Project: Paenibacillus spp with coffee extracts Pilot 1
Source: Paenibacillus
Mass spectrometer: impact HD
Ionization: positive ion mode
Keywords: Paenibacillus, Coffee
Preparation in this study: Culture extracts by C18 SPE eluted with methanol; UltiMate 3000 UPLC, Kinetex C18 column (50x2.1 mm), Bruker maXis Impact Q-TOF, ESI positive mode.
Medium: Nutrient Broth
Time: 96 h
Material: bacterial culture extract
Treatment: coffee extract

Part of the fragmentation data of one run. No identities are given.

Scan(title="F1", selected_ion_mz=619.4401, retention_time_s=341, mz_array=[331.940, 393.962, 413.969, 415.965, 455.981, 475.988, 477.984, 540.003, 558.017, 619.438], intensity_array=[121, 227, 122, 130, 223, 225, 386, 1000, 342, 556])

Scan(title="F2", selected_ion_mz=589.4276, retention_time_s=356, mz_array=[175.006, 186.970, 214.945, 228.964, 304.252, 310.294, 519.258, 520.259, 587.550, 589.426], intensity_array=[30, 19, 23, 53, 16, 18, 144, 37, 39, 1000])

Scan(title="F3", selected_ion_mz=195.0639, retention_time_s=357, mz_array=[83.020, 109.005, 110.036, 123.010, 138.035, 139.040, 154.044, 195.064], intensity_array=[64, 62, 251, 162, 1000, 55, 37, 264])

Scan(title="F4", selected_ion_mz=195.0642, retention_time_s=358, mz_array=[69.001, 81.004, 83.020, 109.004, 110.036, 123.010, 138.035, 139.039, 154.044, 195.064], intensity_array=[38, 21, 71, 47, 249, 83, 1000, 41, 31, 255])

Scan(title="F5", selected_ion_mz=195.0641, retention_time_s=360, mz_array=[70.021, 83.021, 109.002, 110.035, 123.009, 138.035, 139.039, 154.046, 195.065], intensity_array=[21, 99, 32, 254, 191, 1000, 31, 52, 257])

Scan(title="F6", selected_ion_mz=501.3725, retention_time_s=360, mz_array=[104.956, 128.922, 172.954, 176.039, 184.863, 186.970, 268.982, 305.147, 498.279, 501.372], intensity_array=[187, 56, 48, 23, 25, 162, 35, 23, 27, 1000])

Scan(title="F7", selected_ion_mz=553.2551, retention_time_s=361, mz_array=[104.956, 186.972, 211.122, 228.962, 419.172, 420.171, 550.626, 551.627, 553.254], intensity_array=[101, 104, 37, 130, 98, 37, 48, 37, 1000])

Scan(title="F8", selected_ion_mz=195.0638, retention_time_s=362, mz_array=[69.001, 83.020, 98.023, 110.036, 123.010, 138.035, 139.037, 154.047, 195.064], intensity_array=[28, 41, 37, 274, 156, 1000, 42, 28, 291])

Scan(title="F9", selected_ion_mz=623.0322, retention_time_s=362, mz_array=[393.962, 413.969, 415.965, 455.983, 475.990, 477.984, 540.003, 541.006, 558.015, 623.031], intensity_array=[262, 155, 130, 221, 220, 418, 1000, 117, 405, 983])

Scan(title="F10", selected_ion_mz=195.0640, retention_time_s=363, mz_array=[69.000, 83.021, 98.024, 109.005, 110.036, 123.010, 124.080, 138.035, 139.037, 195.063], intensity_array=[22, 49, 35, 22, 265, 176, 22, 1000, 36, 288])

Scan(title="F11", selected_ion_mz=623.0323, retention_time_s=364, mz_array=[331.941, 393.962, 413.969, 415.966, 455.981, 475.990, 477.985, 540.003, 558.014, 623.032], intensity_array=[107, 260, 143, 128, 220, 252, 415, 1000, 369, 953])

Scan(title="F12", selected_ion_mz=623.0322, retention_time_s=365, mz_array=[331.941, 393.963, 413.969, 415.965, 455.980, 475.988, 477.984, 540.003, 558.014, 623.031], intensity_array=[106, 233, 133, 127, 199, 211, 374, 1000, 339, 878])

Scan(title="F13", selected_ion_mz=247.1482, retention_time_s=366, mz_array=[80.907, 98.024, 107.025, 120.046, 124.054, 125.057, 148.057, 154.043, 165.091, 184.864], intensity_array=[69, 78, 119, 162, 1000, 49, 238, 60, 96, 59])

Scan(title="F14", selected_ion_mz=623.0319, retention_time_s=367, mz_array=[393.961, 413.969, 415.965, 455.980, 475.989, 477.983, 540.003, 541.005, 558.014, 623.032], intensity_array=[237, 146, 150, 207, 231, 417, 1000, 110, 315, 888])

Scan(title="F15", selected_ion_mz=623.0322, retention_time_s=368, mz_array=[331.941, 393.962, 413.968, 415.964, 455.982, 475.990, 477.984, 540.003, 558.014, 623.032], intensity_array=[131, 218, 139, 139, 205, 227, 363, 1000, 327, 798])

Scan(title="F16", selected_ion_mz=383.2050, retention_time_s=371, mz_array=[104.956, 128.922, 301.197, 302.200, 380.275], intensity_array=[229, 62, 1000, 203, 53])

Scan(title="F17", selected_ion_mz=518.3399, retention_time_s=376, mz_array=[104.956, 123.085, 184.864, 186.971, 228.963, 268.980, 381.287, 515.384, 516.388, 518.339], intensity_array=[61, 29, 30, 83, 50, 38, 32, 33, 21, 1000])

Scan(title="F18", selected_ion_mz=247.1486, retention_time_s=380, mz_array=[83.022, 98.021, 107.025, 120.047, 124.054, 125.059, 148.058, 149.056, 154.046, 165.085], intensity_array=[43, 80, 115, 59, 1000, 97, 294, 48, 57, 51])

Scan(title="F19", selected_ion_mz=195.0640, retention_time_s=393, mz_array=[83.020, 109.004, 110.035, 111.021, 123.010, 138.035, 139.038, 195.064], intensity_array=[91, 57, 207, 25, 132, 1000, 54, 307])

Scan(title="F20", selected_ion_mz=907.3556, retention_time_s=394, mz_array=[515.190, 907.356], intensity_array=[10, 1000])

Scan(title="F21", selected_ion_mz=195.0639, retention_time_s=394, mz_array=[83.020, 98.023, 109.003, 110.036, 123.010, 124.081, 138.036, 139.040, 154.044, 195.064], intensity_array=[111, 23, 36, 251, 126, 23, 1000, 23, 56, 294])

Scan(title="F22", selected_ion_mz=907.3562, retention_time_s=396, mz_array=[515.192, 907.355], intensity_array=[13, 1000])

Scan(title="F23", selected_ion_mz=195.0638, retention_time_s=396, mz_array=[83.020, 109.005, 110.036, 123.011, 138.035, 139.038, 140.038, 154.046, 195.065], intensity_array=[61, 28, 265, 157, 1000, 32, 22, 27, 191])

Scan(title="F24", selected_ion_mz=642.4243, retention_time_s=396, mz_array=[89.020, 97.063, 133.055, 186.975, 266.876, 576.378, 598.395, 598.893, 599.401, 642.425], intensity_array=[6, 6, 7, 8, 7, 12, 22, 23, 9, 1000])

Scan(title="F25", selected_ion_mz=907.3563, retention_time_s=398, mz_array=[515.199, 907.357], intensity_array=[9, 1000])

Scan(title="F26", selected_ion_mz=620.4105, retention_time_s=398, mz_array=[393.961, 415.967, 455.983, 475.989, 477.984, 540.005, 558.015, 576.384, 576.887, 620.411], intensity_array=[37, 45, 39, 59, 97, 367, 94, 38, 35, 1000])

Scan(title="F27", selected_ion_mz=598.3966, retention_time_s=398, mz_array=[184.864, 186.971, 214.946, 228.962, 519.259, 520.261, 554.369, 554.869, 555.373, 598.396], intensity_array=[10, 6, 8, 9, 74, 28, 19, 9, 8, 1000])

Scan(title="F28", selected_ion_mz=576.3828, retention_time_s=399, mz_array=[104.957, 133.055, 184.862, 186.970, 329.228, 330.232, 413.260, 532.356, 532.855, 576.381], intensity_array=[11, 10, 26, 17, 23, 9, 13, 28, 13, 1000])

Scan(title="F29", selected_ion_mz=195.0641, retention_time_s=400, mz_array=[81.003, 83.021, 109.004, 110.037, 111.019, 123.010, 138.035, 139.038, 195.064], intensity_array=[21, 69, 40, 294, 21, 139, 1000, 38, 218])

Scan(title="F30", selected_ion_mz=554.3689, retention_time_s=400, mz_array=[166.062, 177.086, 184.864, 186.974, 228.961, 266.873, 268.979, 510.844, 551.628, 554.369], intensity_array=[9, 7, 17, 7, 11, 7, 5, 14, 6, 1000])

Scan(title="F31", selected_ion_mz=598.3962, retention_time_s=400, mz_array=[104.956, 184.863, 186.970, 228.965, 519.258, 520.260, 532.356, 554.368, 554.871, 598.397], intensity_array=[14, 33, 31, 32, 232, 66, 25, 85, 26, 1000])

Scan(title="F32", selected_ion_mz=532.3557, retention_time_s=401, mz_array=[123.084, 184.864, 228.961, 266.875, 282.264, 346.780, 458.396, 495.297, 496.301, 532.355], intensity_array=[21, 24, 9, 13, 8, 12, 15, 38, 11, 1000])

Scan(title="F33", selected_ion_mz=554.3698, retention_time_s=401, mz_array=[128.921, 184.863, 228.964, 346.778, 413.258, 510.344, 510.847, 511.337, 551.630, 554.368], intensity_array=[11, 42, 27, 11, 21, 29, 16, 10, 25, 1000])

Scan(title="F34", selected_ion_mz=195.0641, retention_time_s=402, mz_array=[69.003, 83.020, 98.024, 109.005, 110.037, 123.010, 138.035, 139.040, 195.064], intensity_array=[32, 69, 42, 47, 287, 145, 1000, 51, 301])

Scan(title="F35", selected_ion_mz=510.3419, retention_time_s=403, mz_array=[104.955, 162.879, 184.866, 185.864, 186.969, 226.856, 256.244, 266.876, 507.349, 510.342], intensity_array=[27, 24, 52, 20, 28, 14, 15, 17, 13, 1000])

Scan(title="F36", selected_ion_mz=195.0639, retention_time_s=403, mz_array=[69.002, 83.020, 109.006, 110.036, 123.009, 124.011, 138.035, 139.036, 195.064], intensity_array=[29, 58, 38, 225, 177, 22, 1000, 52, 264])

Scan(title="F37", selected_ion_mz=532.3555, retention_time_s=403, mz_array=[104.957, 184.865, 228.964, 242.828, 392.343, 458.393, 488.329, 495.294, 496.299, 532.354], intensity_array=[17, 32, 16, 15, 17, 46, 20, 147, 18, 1000])

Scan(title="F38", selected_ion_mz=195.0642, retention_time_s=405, mz_array=[83.021, 109.003, 110.036, 123.010, 138.035, 139.038, 195.064], intensity_array=[53, 67, 185, 197, 1000, 49, 305])

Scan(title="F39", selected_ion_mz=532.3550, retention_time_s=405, mz_array=[104.955, 184.864, 186.968, 228.959, 346.776, 458.392, 459.394, 495.296, 496.297, 532.355], intensity_array=[23, 31, 23, 24, 21, 35, 26, 106, 34, 1000])

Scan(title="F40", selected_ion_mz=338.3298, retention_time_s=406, mz_array=[83.046, 93.033, 95.049, 97.064, 104.956, 107.051, 121.067, 135.086, 149.102, 186.973], intensity_array=[341, 242, 310, 272, 1000, 200, 196, 239, 191, 282])

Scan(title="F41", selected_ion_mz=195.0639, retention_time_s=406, mz_array=[83.021, 98.020, 109.005, 110.036, 111.018, 123.009, 138.036, 195.064], intensity_array=[68, 29, 32, 272, 20, 150, 1000, 345])

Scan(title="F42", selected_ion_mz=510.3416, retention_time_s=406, mz_array=[104.956, 176.040, 184.862, 256.251, 266.877, 283.246, 428.309, 507.260, 507.321, 510.342], intensity_array=[36, 25, 151, 28, 39, 18, 19, 23, 23, 1000])

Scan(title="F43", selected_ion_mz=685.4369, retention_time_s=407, mz_array=[104.956, 184.863, 188.944, 214.947, 228.962, 266.870, 346.778, 519.255, 520.261, 685.437], intensity_array=[10, 37, 9, 10, 21, 9, 10, 99, 32, 1000])

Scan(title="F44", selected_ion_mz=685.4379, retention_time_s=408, mz_array=[184.863, 186.971, 228.964, 284.797, 346.779, 421.136, 519.258, 520.262, 683.439, 685.437], intensity_array=[28, 16, 19, 10, 17, 14, 61, 29, 11, 1000])

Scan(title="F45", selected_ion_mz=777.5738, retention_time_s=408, mz_array=[116.109, 184.863, 188.946, 228.961, 244.945, 284.804, 346.771, 519.258, 777.573], intensity_array=[16, 29, 10, 22, 15, 11, 15, 16, 1000])

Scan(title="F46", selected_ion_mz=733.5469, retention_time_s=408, mz_array=[162.051, 176.039, 184.864, 228.962, 346.771, 519.252, 733.547], intensity_array=[7, 8, 11, 18, 12, 12, 1000])

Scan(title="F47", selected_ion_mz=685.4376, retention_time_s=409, mz_array=[176.039, 177.087, 184.864, 186.971, 266.871, 346.773, 421.131, 519.257, 520.260, 685.437], intensity_array=[12, 9, 21, 17, 11, 12, 11, 74, 31, 1000])

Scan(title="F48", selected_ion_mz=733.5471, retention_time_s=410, mz_array=[104.956, 184.864, 186.969, 228.964, 242.828, 266.874, 519.258, 731.544, 733.547], intensity_array=[11, 25, 15, 21, 12, 20, 11, 14, 1000])

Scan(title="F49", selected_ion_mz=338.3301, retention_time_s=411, mz_array=[90.938, 95.048, 97.064, 104.957, 172.956, 175.008, 176.039, 184.865, 186.968, 336.107], intensity_array=[124, 65, 102, 1000, 93, 69, 76, 71, 138, 227])

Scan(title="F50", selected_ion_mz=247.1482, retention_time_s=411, mz_array=[80.907, 83.021, 107.024, 124.054, 125.057, 148.058, 149.060, 165.084, 166.979, 184.864], intensity_array=[48, 32, 111, 1000, 76, 301, 33, 66, 34, 131])

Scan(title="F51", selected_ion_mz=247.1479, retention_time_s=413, mz_array=[80.907, 104.955, 107.024, 120.047, 124.054, 125.058, 148.058, 154.046, 165.087, 184.864], intensity_array=[85, 39, 122, 34, 1000, 54, 193, 43, 84, 58])

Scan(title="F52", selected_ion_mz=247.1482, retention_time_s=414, mz_array=[80.907, 83.020, 107.024, 124.054, 125.056, 148.057, 165.085, 184.863], intensity_array=[58, 48, 141, 1000, 99, 165, 117, 71])

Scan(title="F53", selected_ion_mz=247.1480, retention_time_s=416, mz_array=[83.021, 107.025, 120.046, 124.054, 148.057, 165.086, 166.088, 184.863], intensity_array=[44, 116, 33, 1000, 318, 91, 25, 53])

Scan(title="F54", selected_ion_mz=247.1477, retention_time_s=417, mz_array=[80.908, 107.025, 124.054, 125.056, 148.057, 149.058, 165.087, 166.983, 184.865], intensity_array=[63, 127, 1000, 113, 281, 33, 109, 42, 71])

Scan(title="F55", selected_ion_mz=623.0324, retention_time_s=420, mz_array=[331.943, 393.963, 413.970, 415.966, 455.981, 475.989, 477.983, 540.003, 558.014, 623.031], intensity_array=[162, 292, 199, 167, 326, 346, 507, 1000, 497, 853])

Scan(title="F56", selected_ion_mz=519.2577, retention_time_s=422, mz_array=[104.957, 123.083, 128.920, 172.950, 184.864, 185.867, 186.968, 284.796, 517.317, 519.258], intensity_array=[32, 13, 16, 16, 107, 15, 24, 14, 18, 1000])

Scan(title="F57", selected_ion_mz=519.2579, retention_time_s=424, mz_array=[104.957, 184.865, 184.955, 186.972, 284.799, 346.772, 441.293, 517.372, 517.451, 519.259], intensity_array=[58, 125, 21, 44, 19, 18, 17, 17, 24, 1000])

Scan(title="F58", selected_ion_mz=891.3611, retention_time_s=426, mz_array=[346.775, 415.134, 416.140, 499.198, 519.263, 826.336, 851.340, 854.847, 869.592, 891.361], intensity_array=[7, 57, 20, 14, 7, 7, 10, 9, 9, 1000])

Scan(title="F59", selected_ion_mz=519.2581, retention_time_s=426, mz_array=[90.937, 104.956, 123.083, 184.864, 254.960, 284.795, 446.398, 517.367, 517.443, 519.258], intensity_array=[19, 47, 17, 121, 16, 18, 19, 29, 16, 1000])

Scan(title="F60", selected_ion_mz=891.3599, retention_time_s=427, mz_array=[415.134, 416.143, 499.203, 500.203, 825.827, 854.845, 855.345, 888.102, 891.359], intensity_array=[50, 11, 8, 7, 6, 6, 13, 6, 1000])

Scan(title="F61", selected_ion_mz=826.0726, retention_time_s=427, mz_array=[165.089, 184.863, 467.800, 473.982, 641.429, 670.451, 685.428, 686.432, 758.021, 826.073], intensity_array=[74, 90, 83, 73, 65, 72, 116, 126, 66, 1000])

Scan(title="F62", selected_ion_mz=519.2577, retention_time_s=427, mz_array=[104.957, 172.951, 184.863, 186.970, 444.372, 446.393, 517.366, 517.456, 519.258], intensity_array=[105, 29, 73, 69, 18, 23, 21, 26, 1000])

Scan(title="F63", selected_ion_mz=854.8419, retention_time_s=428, mz_array=[416.266, 825.571, 825.820, 840.340, 840.582, 841.089, 851.336, 851.594, 852.091, 854.843], intensity_array=[129, 107, 148, 111, 245, 101, 140, 150, 121, 1000])

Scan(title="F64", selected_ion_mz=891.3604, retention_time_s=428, mz_array=[415.137, 416.142, 499.198, 854.591, 854.840, 855.099, 888.104, 891.360], intensity_array=[49, 10, 9, 6, 5, 8, 5, 1000])

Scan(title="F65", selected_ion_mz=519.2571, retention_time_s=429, mz_array=[104.957, 120.936, 123.083, 128.919, 172.954, 182.867, 184.866, 186.970, 517.362, 519.258], intensity_array=[38, 15, 27, 19, 16, 17, 103, 43, 27, 1000])

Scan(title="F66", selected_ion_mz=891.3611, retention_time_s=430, mz_array=[228.966, 415.138, 416.142, 417.141, 499.197, 854.601, 854.855, 855.091, 891.360], intensity_array=[6, 35, 10, 5, 16, 8, 6, 12, 1000])

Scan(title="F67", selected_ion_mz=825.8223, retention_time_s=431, mz_array=[396.913, 454.964, 493.662, 512.330, 512.996, 685.431, 728.502, 802.951, 822.395, 825.821], intensity_array=[44, 53, 38, 37, 45, 52, 57, 39, 40, 1000])

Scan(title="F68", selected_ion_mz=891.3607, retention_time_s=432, mz_array=[415.135, 416.138, 499.192, 825.557, 854.595, 854.850, 855.093, 855.334, 869.100, 891.361], intensity_array=[74, 17, 22, 13, 13, 21, 24, 23, 14, 1000])

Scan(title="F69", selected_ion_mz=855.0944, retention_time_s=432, mz_array=[184.863, 454.960, 825.823, 840.336, 840.580, 840.840, 851.348, 851.593, 851.841, 855.097], intensity_array=[115, 111, 155, 211, 186, 143, 129, 271, 128, 1000])

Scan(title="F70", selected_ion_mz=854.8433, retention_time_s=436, mz_array=[825.816, 837.076, 840.079, 840.330, 840.591, 851.335, 851.596, 851.834, 852.104, 854.845], intensity_array=[95, 97, 112, 138, 240, 127, 145, 157, 83, 1000])

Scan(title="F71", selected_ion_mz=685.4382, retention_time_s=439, mz_array=[104.956, 175.013, 184.865, 186.969, 228.962, 266.877, 519.257, 520.261, 683.434, 685.438], intensity_array=[8, 8, 22, 15, 16, 7, 56, 19, 5, 1000])

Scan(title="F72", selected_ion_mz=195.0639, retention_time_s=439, mz_array=[69.002, 110.036, 123.010, 138.036, 195.064], intensity_array=[44, 163, 122, 1000, 338])

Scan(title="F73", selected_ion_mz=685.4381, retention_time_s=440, mz_array=[176.040, 184.864, 186.971, 228.964, 268.979, 346.779, 519.256, 520.262, 683.427, 685.438], intensity_array=[9, 15, 19, 10, 6, 10, 48, 26, 6, 1000])

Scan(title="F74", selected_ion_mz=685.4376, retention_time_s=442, mz_array=[104.956, 184.863, 186.970, 266.875, 268.979, 284.799, 519.257, 520.260, 685.436], intensity_array=[8, 13, 14, 7, 6, 9, 45, 29, 1000])

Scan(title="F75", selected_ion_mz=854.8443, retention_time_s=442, mz_array=[837.329, 840.085, 840.341, 840.584, 851.086, 851.337, 851.590, 851.850, 852.085, 854.846], intensity_array=[83, 84, 151, 105, 119, 146, 159, 99, 91, 1000])

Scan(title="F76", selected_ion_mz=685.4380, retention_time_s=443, mz_array=[104.956, 184.866, 186.972, 228.964, 268.978, 519.258, 520.261, 682.420, 685.436], intensity_array=[9, 14, 9, 10, 6, 58, 21, 5, 1000])

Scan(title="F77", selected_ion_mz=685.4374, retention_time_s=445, mz_array=[104.957, 184.863, 185.870, 186.969, 266.875, 519.256, 520.259, 683.418, 685.437], intensity_array=[14, 13, 7, 11, 7, 53, 23, 6, 1000])

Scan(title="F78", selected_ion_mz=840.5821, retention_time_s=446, mz_array=[825.569, 825.824, 826.072, 826.325, 826.579, 826.813, 836.576, 836.825, 837.335, 840.586], intensity_array=[451, 676, 423, 335, 182, 128, 146, 142, 191, 1000])

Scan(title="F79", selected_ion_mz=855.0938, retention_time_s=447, mz_array=[687.443, 826.065, 840.334, 840.582, 851.091, 851.342, 851.593, 851.840, 852.095, 855.094], intensity_array=[145, 170, 330, 270, 137, 172, 212, 164, 130, 1000])

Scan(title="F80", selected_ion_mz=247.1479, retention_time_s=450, mz_array=[107.026, 124.054, 125.058, 148.057, 165.085, 166.982, 184.863], intensity_array=[49, 1000, 33, 215, 61, 67, 115])

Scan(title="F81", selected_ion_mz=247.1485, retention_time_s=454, mz_array=[80.907, 104.956, 107.025, 124.054, 125.055, 148.057, 165.088, 166.978, 184.865], intensity_array=[68, 46, 81, 1000, 38, 249, 72, 46, 110])

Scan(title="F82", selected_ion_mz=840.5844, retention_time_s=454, mz_array=[228.959, 825.574, 825.826, 826.079, 826.324, 826.576, 836.833, 837.084, 837.324, 840.581], intensity_array=[157, 430, 1000, 633, 563, 243, 313, 402, 248, 829])

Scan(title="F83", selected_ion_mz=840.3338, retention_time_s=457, mz_array=[686.444, 825.572, 825.822, 826.075, 826.326, 826.578, 836.833, 837.078, 837.330, 840.334], intensity_array=[212, 276, 497, 453, 199, 257, 174, 191, 154, 1000])

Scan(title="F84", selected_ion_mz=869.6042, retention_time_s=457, mz_array=[825.569, 825.823, 826.071, 826.325, 826.579, 854.841, 855.099, 855.353, 866.354, 869.606], intensity_array=[650, 699, 1000, 602, 367, 482, 611, 311, 302, 827])

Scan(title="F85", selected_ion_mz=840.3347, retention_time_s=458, mz_array=[254.966, 686.438, 825.572, 825.821, 826.073, 826.327, 826.565, 836.828, 837.079, 840.331], intensity_array=[140, 224, 351, 876, 601, 421, 137, 218, 304, 1000])

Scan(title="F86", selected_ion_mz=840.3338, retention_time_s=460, mz_array=[686.442, 687.446, 825.575, 825.824, 826.073, 826.319, 836.828, 837.080, 837.337, 840.337], intensity_array=[159, 137, 408, 538, 545, 402, 198, 272, 226, 1000])

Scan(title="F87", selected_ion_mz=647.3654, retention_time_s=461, mz_array=[64.934, 90.941, 104.956, 176.989, 184.863, 186.970, 254.968, 346.773, 348.889, 647.366], intensity_array=[13, 11, 28, 18, 30, 35, 20, 12, 18, 1000])

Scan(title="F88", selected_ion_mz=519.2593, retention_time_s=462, mz_array=[104.956, 172.955, 176.039, 184.864, 186.972, 254.962, 268.984, 444.375, 517.360, 519.258], intensity_array=[135, 21, 34, 99, 72, 18, 15, 21, 33, 1000])

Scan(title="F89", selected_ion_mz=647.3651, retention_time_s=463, mz_array=[104.956, 172.952, 176.040, 184.863, 186.972, 240.952, 254.967, 266.874, 608.424, 647.365], intensity_array=[20, 14, 16, 31, 26, 10, 11, 14, 10, 1000])

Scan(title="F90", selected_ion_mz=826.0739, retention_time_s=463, mz_array=[268.983, 473.982, 493.324, 551.705, 583.397, 670.461, 686.440, 729.004, 757.515, 826.074], intensity_array=[40, 60, 48, 34, 36, 36, 39, 37, 39, 1000])

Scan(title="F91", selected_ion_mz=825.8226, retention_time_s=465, mz_array=[254.965, 409.260, 493.322, 512.667, 612.418, 685.435, 686.441, 758.027, 816.078, 825.821], intensity_array=[57, 37, 38, 44, 46, 37, 59, 36, 37, 1000])

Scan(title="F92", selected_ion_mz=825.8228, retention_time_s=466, mz_array=[254.966, 268.979, 454.971, 493.324, 532.020, 584.393, 686.445, 811.561, 823.161, 825.824], intensity_array=[38, 56, 43, 31, 38, 33, 35, 33, 33, 1000])

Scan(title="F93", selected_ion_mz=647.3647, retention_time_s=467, mz_array=[104.956, 172.953, 176.037, 184.864, 186.973, 228.962, 266.875, 608.418, 609.424, 647.363], intensity_array=[27, 13, 20, 22, 38, 27, 13, 78, 29, 1000])

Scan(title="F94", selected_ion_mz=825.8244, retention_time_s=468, mz_array=[473.980, 474.309, 513.007, 612.915, 686.442, 729.004, 757.524, 816.558, 822.962, 825.825], intensity_array=[43, 42, 38, 37, 52, 36, 42, 35, 39, 1000])

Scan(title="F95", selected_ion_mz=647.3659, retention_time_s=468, mz_array=[104.956, 176.040, 184.867, 186.970, 266.873, 268.983, 608.421, 609.427, 645.556, 647.365], intensity_array=[90, 47, 68, 100, 62, 42, 367, 166, 62, 1000])

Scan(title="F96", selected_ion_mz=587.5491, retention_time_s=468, mz_array=[104.957, 176.040, 184.863, 186.970, 254.966, 268.979, 519.261, 520.262, 585.444, 587.549], intensity_array=[77, 48, 48, 64, 34, 23, 225, 77, 27, 1000])

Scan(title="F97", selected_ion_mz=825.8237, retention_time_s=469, mz_array=[104.957, 228.966, 268.985, 435.278, 474.311, 493.328, 670.451, 685.448, 686.445, 825.824], intensity_array=[38, 29, 35, 32, 33, 35, 28, 31, 40, 1000])

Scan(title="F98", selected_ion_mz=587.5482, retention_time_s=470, mz_array=[104.955, 107.932, 172.954, 176.040, 184.864, 186.971, 474.312, 519.260, 520.258, 587.548], intensity_array=[47, 24, 40, 42, 31, 66, 32, 177, 63, 1000])

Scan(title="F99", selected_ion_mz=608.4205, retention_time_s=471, mz_array=[104.957, 128.923, 172.954, 176.041, 184.864, 186.971, 228.963, 235.970, 254.966, 608.420], intensity_array=[29, 12, 12, 19, 21, 62, 28, 15, 11, 1000])

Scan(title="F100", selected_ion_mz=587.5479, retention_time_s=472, mz_array=[104.956, 176.040, 184.863, 186.970, 254.962, 474.309, 519.259, 520.263, 585.443, 587.548], intensity_array=[85, 48, 46, 102, 28, 26, 167, 62, 47, 1000])
